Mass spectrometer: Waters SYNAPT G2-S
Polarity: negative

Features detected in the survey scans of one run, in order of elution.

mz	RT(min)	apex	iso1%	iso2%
331.171	6.89	3.8e5	13	-
613.346	6.89	4.7e4	-	-
399.157	6.89	3.0e4	18	-
509.265	6.89	2.9e4	-	-
567.305	6.89	2.2e4	28	-
565.290	6.89	1.4e4	29	-
280.618	6.89	8.6e3	29	-
507.251	6.89	4.5e3	-	-
587.272	6.89	3.1e3	-	-
435.120	6.89	2.1e3	-	-
333.151	6.89	2.0e3	-	-
497.193	6.89	1.4e3	-	-
213.148	6.89	1.4e3	-	-
313.161	6.89	1.4e3	-	-
209.116	6.89	1.4e3	-	-
461.230	6.97	4.2e4	-	-
511.281	6.97	2.9e4	30	-
624.325	6.97	1.7e4	-	-
497.266	6.97	1.6e4	27	-
583.300	6.97	1.3e4	-	-
483.212	6.97	8.6e3	-	-
446.283	6.97	6.9e3	-	-
415.210	6.97	5.0e3	-	-
319.172	6.97	4.3e3	21	-
287.608	6.97	2.5e3	31	-
495.214	6.97	1.9e3	-	-
405.242	6.97	1.4e3	-	-
343.171	7.03	2.4e4	19	-
391.191	7.03	2.3e4	-	-
229.142	7.03	1.7e4	-	-
528.253	7.03	1.6e4	27	12
367.153	7.03	9.7e3	-	-
627.361	7.03	8.3e3	40	-
345.150	7.03	7.8e3	20	-
251.125	7.03	5.4e3	-	-
238.075	7.03	5.0e3	29	-
411.157	7.03	4.0e3	-	-
267.121	7.03	2.5e3	-	-
431.221	7.03	2.1e3	-	-
495.250	7.03	1.4e3	-	-
355.171	7.03	1.3e3	-	-
465.241	7.11	6.4e5	22	-
533.226	7.11	5.7e4	28	-
417.205	7.11	3.9e4	22	-
333.187	7.11	7.2e3	15	-
439.187	7.11	6.6e3	-	-
369.150	7.11	6.4e3	-	-
625.345	7.11	4.4e3	-	-
413.136	7.11	2.4e3	-	-
241.142	7.11	2.1e3	-	-
455.219	7.11	1.8e3	29	-
378.095	7.17	1.6e4	-	-
413.210	7.17	6.5e3	31	-
487.245	7.17	5.8e3	27	-
405.257	7.17	4.8e3	-	-
245.064	7.17	2.7e3	26	-
425.172	7.17	1.8e3	-	-
609.346	7.17	1.4e3	-	-
369.168	7.22	1.1e5	19	7
345.186	7.22	2.8e4	17	6
607.335	7.22	7.4e3	-	-
413.172	7.22	4.2e3	24	-
463.246	7.22	2.9e3	-	-
516.282	7.22	1.9e3	-	-
539.274	7.22	1.8e3	-	-
359.165	7.22	1.7e3	-	-
446.283	7.30	7.5e4	25	-
489.261	7.30	4.2e4	-	-
511.243	7.30	1.3e4	-	-
419.221	7.30	1.3e4	-	-
514.268	7.30	1.2e4	27	-
224.060	7.30	8.5e3	28	-
357.186	7.30	6.0e3	21	-
421.219	7.30	4.8e3	21	-
443.220	7.30	3.7e3	32	-
566.293	7.30	3.3e3	-	-
587.272	7.30	2.1e3	-	-
353.227	7.30	2.1e3	-	-
467.255	7.36	7.1e3	-	-
431.221	7.36	3.5e3	-	-
444.268	7.36	3.1e3	-	-
499.281	7.36	2.6e3	29	-
255.157	7.36	1.7e3	-	-
315.177	7.36	1.5e3	-	-
567.305	7.44	5.0e4	31	7
493.271	7.44	3.5e4	-	-
359.202	7.44	5.1e3	23	-
471.252	7.44	1.9e3	31	-
445.236	7.44	1.8e3	23	-
481.235	7.44	1.6e3	-	-
441.205	7.50	9.8e3	25	-
395.201	7.50	6.6e3	23	-
347.202	7.50	5.6e3	15	-
509.190	7.50	1.5e3	-	-
512.258	7.58	5.5e4	31	-
471.233	7.58	1.2e4	-	-
227.126	7.58	5.1e3	-	-
535.243	7.58	2.7e3	-	-
373.181	7.64	3.1e3	-	-
361.217	7.69	2.1e3	35	-
325.179	7.77	2.9e4	18	7
288.615	7.77	4.7e3	27	-
393.165	7.77	2.0e3	24	-
447.252	7.77	1.8e3	-	-
213.148	7.77	1.5e3	-	-
279.611	7.77	1.4e3	30	-
293.175	7.83	6.4e3	19	6
481.271	7.83	2.6e3	-	-
397.217	7.91	6.8e3	-	-
411.195	7.97	1.3e4	-	-
447.231	8.16	2.0e4	-	-
315.250	8.30	1.6e3	-	-
455.238	8.38	3.4e3	17	-
573.169	8.51	2.3e3	-	-
295.224	8.57	1.9e3	-	-
297.240	8.84	1.7e3	-	-
299.256	9.09	4.0e3	20	-
265.145	9.17	3.2e3	-	-
339.195	9.23	2.1e4	20	4
311.197	9.31	7.4e3	-	-
297.240	9.31	2.0e3	-	-
407.181	9.37	1.6e3	-	-
307.191	9.50	2.5e3	19	-
194.904	9.50	2.4e3	-	-
102.957	9.50	1.4e3	-	-
116.928	9.56	2.0e4	-	-
274.882	9.56	1.8e3	-	-
342.868	9.56	1.5e3	-	-
327.122	9.64	3.2e3	-	-
117.928	9.64	2.7e3	-	-
238.833	9.70	1.6e3	-	-
341.137	9.78	5.2e3	-	-
337.200	9.78	2.0e3	26	-
431.185	9.98	1.8e3	34	-
200.857	9.98	1.8e3	-	-
355.153	10.11	8.7e4	25	-
265.145	10.31	3.2e4	13	4
100.933	10.31	6.5e3	-	-
297.149	10.39	8.8e3	20	6
144.923	10.39	4.7e3	-	-
333.131	10.39	1.6e3	-	-
383.184	10.72	2.7e4	29	-
409.304	10.72	9.3e3	-	-
178.050	11.33	1.4e3	-	-
381.225	11.72	1.4e3	22	-
756.801	11.79	1.4e3	-	-
321.169	12.26	2.2e3	18	-
311.164	12.79	3.4e4	18	6
279.159	12.79	1.5e3	-	-
379.149	12.85	2.8e3	26	-
321.205	12.85	1.7e3	18	-
309.169	12.93	3.7e3	19	-
134.894	12.99	3.1e3	-	-
772.776	13.26	5.4e3	21	26
552.846	13.26	5.2e3	14	21
484.861	13.26	5.2e3	-	-
704.790	13.26	5.0e3	14	26
264.931	13.26	4.5e3	6	10
788.748	13.26	4.1e3	25	35
636.805	13.26	3.6e3	-	-
416.875	13.26	3.2e3	-	-
720.762	13.26	3.1e3	-	-
568.819	13.26	2.8e3	-	-
348.890	13.26	2.5e3	-	-
652.778	13.26	1.9e3	21	-
804.721	13.26	1.9e3	-	-
500.834	13.26	1.8e3	-	-
112.985	13.32	2.7e4	-	-
248.958	13.32	2.6e4	-	-
316.943	13.32	1.9e4	-	-
384.929	13.32	1.1e4	9	-
180.972	13.32	1.1e4	-	-
468.888	13.32	7.8e3	9	-
400.902	13.32	7.5e3	10	10
332.917	13.32	7.1e3	-	-
536.873	13.32	6.7e3	-	-
620.831	13.32	6.4e3	17	21
604.858	13.32	6.1e3	-	-
756.802	13.32	5.7e3	13	-
688.817	13.32	5.6e3	17	19
840.761	13.32	5.3e3	11	24
824.786	13.32	4.2e3	-	-
672.844	13.32	4.0e3	14	-
740.829	13.32	3.2e3	-	-
808.814	13.32	2.5e3	-	-
306.914	13.32	1.7e3	-	-
746.773	13.32	1.4e3	-	-
814.756	13.32	1.3e3	50	54
187.941	13.46	3.3e3	-	-
325.179	13.46	2.4e3	22	-
150.915	13.46	1.7e3	-	-
134.865	13.46	1.5e3	-	-
157.930	13.46	1.4e3	-	-
102.948	13.46	1.3e3	-	-
132.867	13.46	1.3e3	-	-
116.928	13.54	3.1e4	-	-
174.955	13.54	2.1e4	-	-
130.966	13.54	6.4e3	-	-
117.928	13.54	3.7e3	-	-
200.879	13.54	2.5e3	-	-
194.904	13.54	1.7e3	-	-
280.618	13.60	2.7e3	35	-
307.851	13.68	1.7e3	-	-
145.930	13.73	1.5e4	-	-
101.941	13.73	5.9e3	4	-
190.927	13.73	2.0e3	-	-
146.937	13.73	1.9e3	-	-
235.924	13.79	7.4e3	8	3
352.848	13.79	6.0e3	11	-
420.834	13.79	3.7e3	18	6
356.826	13.79	2.5e3	17	-
262.855	13.79	2.3e3	-	-
207.929	13.79	2.3e3	-	-
488.819	13.79	1.5e3	-	-
195.912	13.87	4.5e3	7	-
151.923	13.87	3.7e3	-	-
424.811	13.87	1.8e3	-	-
